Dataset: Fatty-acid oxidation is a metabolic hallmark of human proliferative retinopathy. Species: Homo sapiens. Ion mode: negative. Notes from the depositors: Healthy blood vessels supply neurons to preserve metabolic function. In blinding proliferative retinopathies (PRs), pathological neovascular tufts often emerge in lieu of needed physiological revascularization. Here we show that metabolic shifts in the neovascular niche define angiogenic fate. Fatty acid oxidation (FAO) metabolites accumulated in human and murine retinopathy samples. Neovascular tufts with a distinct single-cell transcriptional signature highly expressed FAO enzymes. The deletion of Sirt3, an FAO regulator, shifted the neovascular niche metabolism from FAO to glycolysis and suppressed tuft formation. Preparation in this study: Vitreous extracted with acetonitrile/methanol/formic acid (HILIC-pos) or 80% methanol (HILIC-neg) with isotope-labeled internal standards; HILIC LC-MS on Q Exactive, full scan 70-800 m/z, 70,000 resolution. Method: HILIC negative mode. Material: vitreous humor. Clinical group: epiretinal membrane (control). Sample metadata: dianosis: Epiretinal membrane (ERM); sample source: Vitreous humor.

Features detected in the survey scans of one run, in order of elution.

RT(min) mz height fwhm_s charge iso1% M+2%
8.62 291.021 3.1e5 12 - - -
8.62 249.038 2.0e5 7 - - -
8.62 523.268 1.7e5 7 - - -
8.62 84.291 1.4e5 6 - - -
8.63 121.030 6.6e5 6 - - -
8.63 116.929 5.7e5 13 - - -
8.63 133.014 3.1e5 17 - - -
8.63 549.284 2.1e5 7 - - -
8.63 325.019 2.1e5 10 - - -
8.65 155.947 6.7e5 2 - - -
8.65 96.977 2.9e5 2 - - -
8.68 175.035 1.9e5 4 - - -
8.68 89.024 1.4e6 1 - - -
8.68 105.019 7.6e5 1 - - -
8.68 142.020 3.9e5 5 - - -
8.69 145.014 1.3e5 8 - - -
8.70 89.024 1.5e6 5 - - -
8.70 105.019 8.3e5 13 - - -
8.70 155.947 8.0e5 5 - - -
8.70 213.075 2.0e5 6 - - -
8.71 116.929 6.9e5 5 - - -
8.71 121.030 5.6e5 13 - - -
8.71 172.950 3.9e5 7 - - -
8.71 175.035 1.9e5 2 - - -
8.71 95.980 5.2e5 6 - - -
8.74 212.065 3.3e5 31 - - -
8.74 175.036 1.9e5 8 - - -
8.74 172.951 3.8e5 8 - - -
8.75 108.996 8.0e5 2 - - -
8.75 451.307 1.5e5 4 - - -
8.76 155.947 7.4e5 1 - - -
8.76 213.075 2.0e5 2 - - -
8.77 155.947 7.6e5 2 - - -
8.78 127.001 4.2e5 9 - - -
8.78 175.049 2.0e5 23 - - -
8.80 116.929 7.3e5 3 - - -
8.80 175.037 1.8e5 4 - - -
8.82 181.014 1.3e5 7 - - -
8.82 136.991 3.8e5 17 - - -
8.82 514.302 2.9e5 31 - - -
8.82 213.075 1.9e5 2 - - -
8.84 476.339 1.3e5 9 - - -
8.84 89.024 1.4e6 7 - - -
8.84 142.020 3.7e5 6 - - -
8.84 172.950 3.7e5 5 - - -
8.84 175.035 1.7e5 7 - - -
8.85 95.980 5.2e5 8 - - -
8.85 416.271 1.6e5 41 - - -
8.85 142.020 3.8e5 3 - - -
8.86 213.075 1.8e5 6 - - -
8.87 273.053 1.8e5 6 - - -
8.87 116.929 8.2e5 3 - - -
8.88 493.318 2.3e5 47 - - -
8.88 155.947 9.2e5 3 - - -
8.88 214.082 1.8e5 17 - - -
8.88 255.017 1.8e5 24 - - -
8.88 116.929 9.1e5 3 - - -
8.88 156.944 6.1e5 47 - - -
8.88 127.001 3.7e5 2 - - -
8.88 291.102 1.5e5 19 - - -
8.91 365.556 1.5e5 7 - - -
8.92 155.947 8.1e5 2 - - -
8.92 127.001 4.1e5 7 - - -
8.92 313.042 2.9e5 120 1 9 -
8.92 175.051 2.0e5 84 - - -
8.92 218.006 2.0e5 173 - - -
8.93 89.024 1.5e6 3 - - -
8.93 121.030 5.0e5 2 - - -
8.93 142.020 4.0e5 1 - - -
8.93 220.065 1.8e5 54 - - -
8.93 105.019 8.2e5 4 1 3 -
8.93 96.976 3.8e5 67 - - -
8.93 287.044 1.5e5 4 - - -
8.93 203.023 1.5e5 71 - - -
8.93 286.046 1.4e5 18 - - -
8.94 175.036 2.0e5 6 - - -
8.95 89.024 1.3e6 3 - - -
8.95 108.996 7.8e5 6 - - -
8.95 95.980 5.0e5 3 - - -
8.95 390.255 1.9e5 41 1 15 -
8.96 155.947 8.7e5 2 - - -
8.99 172.952 3.3e5 4 - - -
9.00 108.996 7.3e5 2 - - -
9.00 105.019 6.9e5 2 - - -
9.00 246.940 3.3e5 80 - - -
9.00 175.036 2.1e5 12 - - -
9.00 175.037 1.8e5 10 - - -
9.00 89.024 1.4e6 1 - - -
9.00 121.030 4.8e5 4 - - -
9.01 155.947 7.8e5 3 - - -
9.04 89.024 1.3e6 2 - - -
9.04 136.991 3.8e5 6 - - -
9.04 214.079 1.4e5 14 - - -
9.05 108.996 6.9e5 5 - - -
9.05 142.020 3.1e5 1 - - -
9.06 236.992 2.2e5 115 1 12 -
9.06 196.903 1.3e5 9 - - -
9.06 172.950 4.4e5 19 - - -
9.06 212.065 3.0e5 11 - - -
9.07 158.939 1.4e5 7 - - -
9.08 89.024 1.4e6 2 - - -
9.08 272.883 5.1e5 12 - - -
9.08 195.906 4.0e5 12 - - -
9.08 117.929 3.1e5 9 - - -
9.09 105.019 7.8e5 7 - - -
9.10 108.996 7.1e5 2 - - -
9.10 192.911 1.5e5 8 - - -
9.11 89.024 1.4e6 3 - - -
9.12 155.947 8.8e5 7 - - -
9.12 228.705 1.4e5 2 - - -
9.12 127.001 3.9e5 15 - - -
9.13 105.019 6.1e5 1 - - -
9.14 108.996 7.1e5 2 - - -
9.15 108.996 7.3e5 5 - - -
9.15 418.105 6.0e5 16 1 25 -
9.15 142.020 3.6e5 10 - - -
9.17 89.024 1.3e6 5 - - -
9.17 105.019 6.3e5 2 - - -
9.18 117.019 4.7e5 9 - - -
9.18 172.950 4.4e5 15 - - -
9.19 155.947 8.4e5 2 - - -
9.19 175.036 1.9e5 6 - - -
9.19 116.929 1.3e6 7 - - -
9.19 386.096 1.9e5 5 - - -
9.22 121.030 4.2e5 25 - - -
9.22 212.065 2.7e5 7 - - -
9.22 213.075 2.0e5 20 - - -
9.23 105.019 6.7e5 6 - - -
9.24 155.947 8.4e5 3 - - -
9.27 156.001 2.1e5 70 - - -
9.28 156.944 6.1e5 11 - - -
9.28 105.019 6.3e5 1 - - -
9.28 175.036 1.9e5 9 - - -
9.28 175.036 1.8e5 8 - - -
9.28 286.105 1.6e5 7 - - -
9.29 96.977 3.5e5 55 - - -
9.29 108.996 6.6e5 19 - - -
9.32 89.024 1.3e6 1 1 5 -
9.33 89.024 1.3e6 1 - - -
9.33 116.929 9.0e5 5 - - -
9.33 155.947 8.6e5 2 - - -
9.33 213.075 1.9e5 3 - - -
9.34 212.065 2.7e5 20 - - -
9.35 127.001 3.3e5 9 - - -
9.38 89.024 1.4e6 3 - - -
9.38 95.980 5.4e5 10 - - -
9.38 228.705 1.4e5 2 - - -
9.38 142.020 3.2e5 13 - - -
9.38 212.067 2.0e5 14 - - -
9.38 173.961 1.9e5 12 1 12 -
9.39 155.947 8.4e5 3 - - -
9.40 172.951 3.9e5 4 - - -
9.43 95.980 5.5e5 3 - - -
9.43 89.024 1.3e6 2 - - -
9.43 155.947 9.2e5 12 - - -
9.43 116.929 7.6e5 3 - - -
9.43 254.020 2.0e5 20 - - -
9.43 213.075 1.8e5 8 - - -
9.43 175.036 1.8e5 6 - - -
9.43 351.094 1.5e5 17 - - -
9.43 156.944 5.8e5 8 - - -
9.43 172.950 4.4e5 11 - - -
9.43 136.991 4.0e5 24 - - -
9.45 89.024 1.3e6 1 - - -
9.45 172.952 3.5e5 5 - - -
9.45 127.001 3.3e5 3 - - -
9.46 105.019 6.3e5 15 1 4 -
9.46 121.030 3.7e5 3 - - -
9.47 175.036 1.6e5 5 - - -
9.49 76.970 1.7e6 2 - - -
9.50 258.390 1.4e5 1 - - -
9.50 115.004 3.4e5 11 - - -
9.51 136.991 3.9e5 20 - - -
9.52 76.970 1.8e6 2 - - -
9.52 116.929 7.0e5 2 - - -
9.53 76.970 1.5e6 2 - - -
9.54 142.020 3.1e5 2 - - -
9.56 89.024 1.6e6 6 - - -
9.56 116.929 6.0e5 4 - - -
9.56 156.944 5.9e5 5 - - -
9.57 127.001 3.3e5 7 - - -
9.57 89.024 1.7e6 1 - - -
9.58 121.030 3.8e5 6 - - -
9.59 76.970 1.4e6 2 - - -
9.60 214.042 1.5e5 3 - - -
9.61 172.952 3.6e5 3 - - -
9.62 76.970 1.5e6 2 - - -
9.63 172.951 4.2e5 11 - - -
9.64 175.025 2.5e5 7 - - -
9.64 76.970 1.5e6 1 - - -
9.67 76.970 1.7e6 2 - - -
9.67 175.036 1.5e5 7 - - -
9.68 105.019 5.5e5 10 - - -
9.68 133.014 1.7e5 6 - - -
9.69 172.950 4.9e5 8 - - -
9.69 175.036 1.8e5 6 - - -
9.69 155.947 8.7e5 6 - - -
9.69 116.929 5.9e5 5 - - -
9.69 142.020 2.6e5 4 - - -
9.70 175.037 1.4e5 4 - - -
